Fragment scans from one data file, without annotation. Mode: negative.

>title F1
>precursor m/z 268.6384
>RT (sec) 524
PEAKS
62.9641 10
65.9663 7
74.0248 100
84.8807 7
168.9924 8
196.9615 8
228.9901 10
246.2985 8
248.9963 15
//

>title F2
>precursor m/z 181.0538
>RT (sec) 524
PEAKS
96.9601 59
181.0540 100
//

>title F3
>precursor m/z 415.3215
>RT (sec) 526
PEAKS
415.3219 100
//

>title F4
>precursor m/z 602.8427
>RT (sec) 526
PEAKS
96.9601 3
104.0454 1
215.8367 1
224.0617 100
242.0217 1
246.8941 1
279.2321 2
289.8730 1
351.1632 5
552.7089 1
602.8420 11
//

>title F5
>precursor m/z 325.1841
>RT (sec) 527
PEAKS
183.0132 1
304.9828 1
325.1843 100
//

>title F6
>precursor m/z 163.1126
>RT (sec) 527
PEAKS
163.1128 100
//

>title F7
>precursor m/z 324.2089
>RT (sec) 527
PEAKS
96.9691 100
151.9748 100
170.8934 82
281.3309 88
319.1652 87
//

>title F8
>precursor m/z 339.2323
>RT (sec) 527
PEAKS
163.1129 40
339.2330 100
//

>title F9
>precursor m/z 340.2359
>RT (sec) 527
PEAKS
163.1129 47
164.1163 100
165.1194 73
166.1216 28
//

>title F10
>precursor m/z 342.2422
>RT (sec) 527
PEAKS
163.1129 5
164.1162 10
165.1194 8
166.1216 3
342.2424 100
//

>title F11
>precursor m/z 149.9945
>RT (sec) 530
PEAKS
97.9885 2
106.0048 39
121.9996 7
149.9946 100
//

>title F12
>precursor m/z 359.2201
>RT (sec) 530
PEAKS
59.0139 11
62.9444 1
67.0435 1
76.9885 1
91.0952 1
277.2173 100
297.3275 2
310.7639 2
325.8045 1
342.9626 4
359.2203 31
//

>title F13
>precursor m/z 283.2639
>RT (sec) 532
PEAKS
283.2643 100
//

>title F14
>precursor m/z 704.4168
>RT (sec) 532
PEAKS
96.9602 4
151.1670 2
181.0539 100
190.0413 2
255.2333 2
260.9993 2
384.9293 2
559.8976 3
572.3905 2
//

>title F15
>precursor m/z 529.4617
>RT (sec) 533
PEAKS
67.8974 3
68.8930 3
120.1548 4
166.0956 3
205.2064 3
207.9413 3
269.9924 3
427.6544 4
453.0772 4
484.6516 4
511.3400 6
529.4625 100
//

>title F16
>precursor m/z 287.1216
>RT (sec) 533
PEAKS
271.0907 1
287.1220 100
//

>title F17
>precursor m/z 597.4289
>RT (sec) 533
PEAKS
64.0676 47
154.0544 49
219.2704 45
324.8225 45
336.1602 100
438.4276 44
//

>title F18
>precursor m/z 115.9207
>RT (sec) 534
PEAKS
99.9258 3
115.9207 100
//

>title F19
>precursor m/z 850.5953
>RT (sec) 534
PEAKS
66.9149 6
104.1447 7
113.0029 5
124.9452 7
131.0311 6
149.0394 6
180.2130 5
283.2638 100
303.2330 16
323.6795 6
324.9982 7
327.2333 51
377.2289 6
502.2132 6
508.3392 46
666.6256 8
776.5618 11
//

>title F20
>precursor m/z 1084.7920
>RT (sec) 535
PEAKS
59.0138 3
168.0436 4
174.0030 2
224.0694 4
229.1960 3
240.9902 2
252.8906 2
255.2330 33
279.2329 100
283.2431 17
314.9576 2
327.2328 53
405.9403 2
445.9613 2
462.3065 2
486.0170 2
579.8658 2
600.6638 2
742.5373 32
1044.8655 2
//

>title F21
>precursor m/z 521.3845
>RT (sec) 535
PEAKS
57.9321 4
138.8584 3
143.0078 3
183.1439 3
209.1382 3
299.0266 3
397.3851 3
415.3923 10
459.3815 10
477.3940 13
503.3684 9
521.3805 100
//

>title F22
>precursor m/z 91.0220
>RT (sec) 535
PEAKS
74.9909 48
91.0222 100
//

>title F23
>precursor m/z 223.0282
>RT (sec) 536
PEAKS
223.0285 100
//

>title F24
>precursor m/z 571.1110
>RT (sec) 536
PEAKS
86.0574 49
104.8921 51
351.4239 49
490.9738 80
535.3995 100
//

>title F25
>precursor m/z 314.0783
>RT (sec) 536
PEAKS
54.0573 2
57.9012 2
74.9909 5
91.0221 100
92.0218 24
92.0256 9
93.0015 2
99.0814 3
109.8473 1
170.0511 2
170.1637 2
193.8391 1
298.0479 7
299.1324 2
//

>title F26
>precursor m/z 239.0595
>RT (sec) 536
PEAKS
91.0222 4
223.0285 100
239.0598 4
//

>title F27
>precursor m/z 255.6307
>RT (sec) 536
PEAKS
74.0248 100
75.0282 2
96.9604 6
//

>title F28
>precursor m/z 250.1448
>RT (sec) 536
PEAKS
55.1255 1
57.2613 1
60.5139 1
69.9392 1
72.7116 1
81.3326 1
82.5504 1
83.3058 1
84.8058 1
87.6732 1
166.2496 1
194.1520 1
250.1441 100
//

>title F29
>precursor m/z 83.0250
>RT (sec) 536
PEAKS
68.0017 1
83.0251 100
//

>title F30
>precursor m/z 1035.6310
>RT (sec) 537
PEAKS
57.0259 5
64.0540 5
105.0145 4
283.7756 4
340.7679 4
349.3945 5
432.3125 39
512.2690 100
698.7110 5
//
